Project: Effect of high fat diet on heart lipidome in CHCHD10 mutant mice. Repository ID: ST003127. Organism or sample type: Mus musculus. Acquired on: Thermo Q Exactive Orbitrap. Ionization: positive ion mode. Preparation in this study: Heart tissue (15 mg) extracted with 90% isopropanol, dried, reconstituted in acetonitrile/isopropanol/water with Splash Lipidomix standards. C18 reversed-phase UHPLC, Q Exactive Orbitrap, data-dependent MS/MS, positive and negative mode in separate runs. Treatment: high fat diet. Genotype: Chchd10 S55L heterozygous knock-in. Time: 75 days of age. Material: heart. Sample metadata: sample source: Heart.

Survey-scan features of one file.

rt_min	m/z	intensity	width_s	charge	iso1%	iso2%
23.97	855.7414	4.0e6	10	1	68	-
23.97	904.8286	3.5e6	11	1	48	-
23.97	1033.8955	3.3e6	11	-	-	-
23.97	915.8180	3.1e6	16	-	-	-
23.97	1032.8919	3.0e6	11	-	-	-
23.97	893.6988	2.9e6	10	1	54	-
23.97	549.4877	7.6e5	13	-	-	-
23.99	879.7291	3.1e6	10	-	-	-
23.99	1018.8785	2.3e6	23	1	69	-
23.99	979.7719	9.8e5	7	-	-	-
24.01	1006.8780	6.4e6	11	1	65	-
24.01	993.8642	3.4e6	12	-	-	-
24.01	922.6889	1.8e6	6	-	-	-
24.01	1027.8500	1.3e6	6	-	-	-
24.01	943.7153	1.2e6	5	-	-	-
24.01	969.7302	8.7e5	7	-	-	-
24.03	953.7545	5.1e6	20	1	66	-
24.03	910.7846	4.7e6	19	1	61	-
24.03	965.8297	1.5e6	10	-	-	-
24.05	782.7227	5.1e6	14	1	64	25
24.05	966.8465	3.8e6	12	-	-	-
24.05	963.8169	1.4e6	11	-	-	-
24.07	1026.8464	1.8e6	8	-	-	-
24.07	972.7471	1.3e6	4	-	-	-
24.07	409.3822	1.3e6	8	-	-	-
24.07	971.7426	1.3e6	5	-	-	-
24.07	934.7909	8.1e5	6	-	-	-
24.07	651.5346	7.7e5	7	-	-	-
24.09	955.7698	6.3e6	10	1	61	-
24.09	1020.8939	2.9e6	10	1	80	-
24.09	632.5272	4.7e5	5	-	-	-
24.11	1001.8342	6.3e6	18	1	90	-
24.11	1034.9085	4.3e6	13	1	63	-
24.11	945.7282	2.3e6	8	1	84	44
24.11	925.8992	1.9e6	6	-	-	-
24.11	625.5180	1.3e6	6	-	-	-
24.11	664.4566	7.7e5	6	-	-	-
24.13	936.8000	4.5e6	19	1	69	-
24.13	962.8160	1.8e6	7	-	-	-
24.15	871.8437	1.7e6	7	-	-	-
24.17	908.7725	2.1e6	10	-	-	-
24.19	941.8293	5.8e6	20	-	-	-
24.19	987.9022	4.4e6	10	-	-	-
24.19	523.4717	2.9e6	11	-	-	-
24.21	921.7274	6.4e6	14	-	-	-
24.21	857.7582	6.1e6	11	1	78	-
24.21	901.6842	3.1e6	11	-	-	-
24.21	549.4871	2.9e6	7	-	-	-
24.23	901.9224	4.4e6	10	-	-	-
24.23	905.8206	3.5e6	10	-	-	-
24.25	551.5030	4.2e6	6	-	-	-
24.25	906.8443	1.4e6	17	-	-	-
24.27	895.7150	3.6e6	14	-	-	-
24.29	938.8133	6.0e6	24	-	-	-
24.29	853.7254	3.9e6	10	1	79	-
24.29	922.7318	3.4e6	8	-	-	-
24.29	956.7715	1.8e6	10	-	-	-
24.29	812.6530	1.8e6	11	1	54	-
24.31	1034.9102	2.5e6	6	1	63	-
24.33	996.8916	5.3e6	18	1	91	-
24.33	1009.8977	1.8e6	6	-	-	-
24.33	1020.8915	1.4e6	8	-	-	-
24.35	964.8302	1.8e6	11	1	88	-
24.35	870.7533	1.3e6	10	-	-	-
24.35	959.8302	1.2e6	11	-	-	-
24.37	1036.9231	3.7e6	10	1	73	-
24.37	1022.9080	2.7e6	10	1	67	-
24.37	932.8093	1.9e6	8	1	89	-
24.37	820.7380	1.5e6	16	-	-	-
24.37	391.2836	4.4e5	7	-	-	-
24.39	957.7848	6.2e6	8	1	57	-
24.39	856.7737	3.1e6	6	1	64	-
24.39	966.8432	1.8e6	11	1	77	-
24.39	893.7552	1.8e6	5	-	-	-
24.39	947.7435	1.7e6	8	1	80	-
24.39	973.7595	1.4e6	5	-	-	-
24.39	372.3183	1.1e6	12	-	-	-
24.39	764.5734	1.0e6	7	-	-	-
24.39	808.7366	7.6e5	6	-	-	-
24.41	1004.8594	6.3e6	19	1	68	24
24.41	940.8302	5.6e6	17	-	-	-
24.41	981.8577	2.8e6	10	-	-	-
24.41	880.7757	2.3e6	6	-	-	-
24.41	983.8011	1.5e6	6	-	-	-
24.41	810.5979	6.4e5	6	-	-	-
24.47	859.7922	3.0e6	4	-	-	-
24.49	923.7459	5.1e6	18	-	-	-
24.51	998.9062	6.3e6	13	1	59	-
24.51	885.7911	6.0e6	8	-	-	-
24.51	860.7770	3.8e6	5	1	55	-
24.51	629.5493	2.2e6	10	1	52	-
24.53	934.8213	6.4e6	19	1	81	-
24.53	933.7879	5.1e6	22	-	-	-
24.53	1014.8782	8.0e5	13	-	-	-
24.55	897.7291	3.3e6	18	-	-	-
24.57	605.5462	5.5e6	11	1	31	-
24.57	855.7396	5.1e6	17	1	53	-
24.57	894.8450	3.1e6	7	-	-	-
24.59	579.5292	3.4e6	8	-	-	-
24.59	575.5031	3.1e6	17	-	-	-
24.59	924.7477	3.0e6	17	-	-	-
24.61	714.6169	4.9e6	11	-	-	-
24.61	898.7361	2.6e6	13	-	-	-
24.61	966.8468	1.8e6	16	-	-	-
24.61	847.7579	1.5e6	11	-	-	-
24.63	716.6254	1.1e6	6	-	-	-
24.63	768.5534	1.1e6	11	-	-	-
24.63	625.5193	3.7e5	7	-	-	-
24.65	837.7706	5.1e5	7	-	-	-
24.67	915.7742	1.8e6	10	-	-	-
24.67	957.7874	1.6e6	8	1	61	-
24.67	893.7920	1.2e6	10	1	76	-
24.67	916.7902	1.2e6	10	-	-	-
24.67	977.8333	1.1e6	11	-	-	-
24.67	796.7373	8.1e5	7	-	-	-
24.67	986.8553	7.9e5	10	-	-	-
24.67	950.7666	5.5e5	8	-	-	-
24.69	1006.8780	4.5e6	14	1	77	-
24.69	1038.9400	1.6e6	12	1	81	-
24.69	823.7566	1.1e6	16	-	-	-
24.69	1025.9291	8.7e5	8	-	-	-
24.69	812.6554	6.9e5	33	-	-	-
24.69	611.5391	6.7e5	6	-	-	-
24.69	617.5484	6.4e5	4	-	-	-
24.71	832.7742	3.9e6	10	1	64	-
24.71	905.7565	1.8e6	7	1	59	-
24.71	969.8639	1.2e6	22	-	-	-
24.71	1032.8917	1.1e6	23	-	-	-
24.71	591.5339	1.1e6	8	-	-	-
24.71	889.7613	7.1e5	11	-	-	-
24.71	532.4110	6.4e5	11	-	-	-
24.71	992.7498	5.6e5	5	-	-	-
24.71	920.7690	4.9e5	8	-	-	-
24.71	549.4873	3.5e5	10	-	-	-
24.73	959.8023	3.8e6	11	1	61	-
24.73	985.8182	1.2e6	11	-	-	-
24.73	600.5063	1.1e6	12	-	-	-
24.73	880.7456	1.0e6	7	-	-	-
24.73	949.7613	1.0e6	11	-	-	-
24.73	869.7566	8.9e5	6	-	-	-
24.73	996.8906	8.1e5	7	1	75	-
24.73	976.7816	5.0e5	7	-	-	-
24.73	863.7449	4.5e5	7	-	-	-
24.75	895.7703	2.0e6	8	-	-	-
24.75	921.7859	1.4e6	8	-	-	-
24.75	870.7567	9.4e5	7	-	-	-
24.75	662.9475	8.0e5	13	-	-	-
24.75	664.4563	7.2e5	8	-	-	-
24.75	892.7825	5.4e5	5	-	-	-
24.75	388.3418	4.7e5	10	-	-	-
24.75	651.5330	4.2e5	7	-	-	-
24.75	814.6659	4.2e5	8	-	-	-
24.77	589.5551	1.8e6	12	1	49	-
24.77	865.7620	1.6e6	8	-	-	-
24.77	870.7970	8.8e5	7	-	-	-
24.77	535.5079	7.5e5	8	-	-	-
24.77	627.5336	5.1e5	8	-	-	-
24.77	737.0569	4.7e5	7	-	-	-
24.79	563.5394	3.2e6	12	1	40	-
24.79	587.5396	2.4e6	10	-	-	-
24.79	961.8181	1.7e6	25	-	-	-
24.79	839.7465	6.6e5	6	-	-	-
24.81	808.7741	2.7e6	10	1	67	-
24.81	843.7785	2.1e6	11	1	63	-
24.81	673.5906	1.2e6	7	-	-	-
24.81	1033.8968	8.8e5	18	-	-	-
24.81	1026.9359	7.6e5	14	-	-	-
24.81	944.9019	7.2e5	8	-	-	-
24.81	898.8217	5.6e5	6	-	-	-
24.81	844.7394	4.2e5	8	-	-	-
24.83	1000.9250	5.3e6	12	1	67	-
24.83	631.5649	3.4e6	10	1	49	-
24.83	968.8600	2.0e6	20	-	-	-
24.83	951.7750	1.9e6	13	1	63	-
24.83	537.5237	1.6e6	11	1	29	-
24.83	1040.9571	1.3e6	6	-	-	-
24.83	988.8688	1.2e6	12	-	-	-
24.85	925.7598	4.2e6	14	-	-	-
24.85	962.8522	2.4e6	19	1	78	-
24.85	905.9099	2.4e6	11	-	-	-
24.85	561.5234	2.1e6	10	1	42	-
24.87	1042.9100	1.0e6	13	1	66	-
24.89	579.5346	6.2e6	10	1	38	-
24.89	905.9284	4.1e6	11	-	-	-
24.89	372.3191	1.4e6	164	-	-	-
24.89	810.5992	1.0e6	10	-	-	-
24.91	926.7641	2.6e6	16	1	41	-
24.91	921.8665	2.3e6	16	1	83	-
24.91	935.8805	2.3e6	11	-	-	-
24.91	551.5029	2.0e6	20	-	-	-
24.91	900.7512	1.1e6	14	1	65	-
24.91	879.8917	9.9e5	8	-	-	-
24.91	995.7671	9.4e5	13	-	-	-
24.91	994.8749	7.3e5	19	-	-	-
24.91	941.7924	5.5e5	11	1	92	-
24.93	936.8911	2.9e6	8	1	56	-
24.93	977.9201	1.0e6	11	-	-	-
24.93	994.7625	9.2e5	18	-	-	-
24.93	869.7932	9.0e5	19	-	-	-
24.93	632.5272	7.9e5	18	-	-	-
